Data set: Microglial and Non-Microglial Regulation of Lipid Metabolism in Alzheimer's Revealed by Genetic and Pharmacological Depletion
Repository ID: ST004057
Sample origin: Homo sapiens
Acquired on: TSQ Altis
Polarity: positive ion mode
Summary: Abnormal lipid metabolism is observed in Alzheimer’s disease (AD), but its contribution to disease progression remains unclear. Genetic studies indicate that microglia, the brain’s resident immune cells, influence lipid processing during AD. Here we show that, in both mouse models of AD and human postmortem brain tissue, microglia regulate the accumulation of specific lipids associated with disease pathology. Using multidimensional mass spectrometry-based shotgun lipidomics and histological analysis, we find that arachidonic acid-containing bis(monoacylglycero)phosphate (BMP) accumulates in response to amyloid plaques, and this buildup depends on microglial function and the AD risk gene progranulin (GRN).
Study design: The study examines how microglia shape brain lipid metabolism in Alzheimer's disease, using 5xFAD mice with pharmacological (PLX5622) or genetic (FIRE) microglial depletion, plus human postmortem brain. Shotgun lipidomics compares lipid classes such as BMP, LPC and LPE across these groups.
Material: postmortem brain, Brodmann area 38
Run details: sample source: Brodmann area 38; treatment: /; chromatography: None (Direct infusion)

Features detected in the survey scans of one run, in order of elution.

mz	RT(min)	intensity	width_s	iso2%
553.4	0.07	6.4e4	5	-
769.1	0.07	3.7e4	6	-
507.2	0.09	1.1e5	10	-
597.7	0.10	6.1e5	11	-
599.3	0.10	3.0e5	10	-
753.2	0.10	5.7e4	7	-
592.1	0.11	7.7e5	11	-
638.0	0.11	1.2e5	7	-
567.6	0.11	9.0e4	9	-
755.7	0.11	6.5e4	5	-
692.1	0.11	2.7e4	6	-
516.6	0.12	3.8e5	4	-
502.0	0.12	6.6e4	9	-
702.0	0.12	3.7e4	6	-
494.5	0.14	1.3e5	7	-
642.7	0.15	6.4e4	4	-
726.9	0.15	5.7e4	7	-
593.7	0.15	5.3e4	9	-
799.6	0.15	4.0e4	7	-
801.8	0.15	3.6e4	4	-
578.7	0.16	4.8e5	5	-
640.6	0.16	3.2e5	8	-
521.7	0.16	5.8e4	4	-
824.8	0.16	5.1e4	7	-
657.3	0.17	1.0e5	6	-
622.8	0.17	1.0e5	5	-
671.6	0.19	4.6e4	5	-
492.3	0.20	4.1e5	9	-
670.8	0.20	4.9e4	7	-
542.7	0.21	1.2e6	5	-
606.7	0.21	1.3e5	4	-
526.5	0.22	1.8e5	8	-
489.5	0.22	1.4e5	11	-
726.2	0.22	4.5e4	7	-
563.1	0.23	1.8e5	10	-
648.1	0.26	6.8e4	9	-
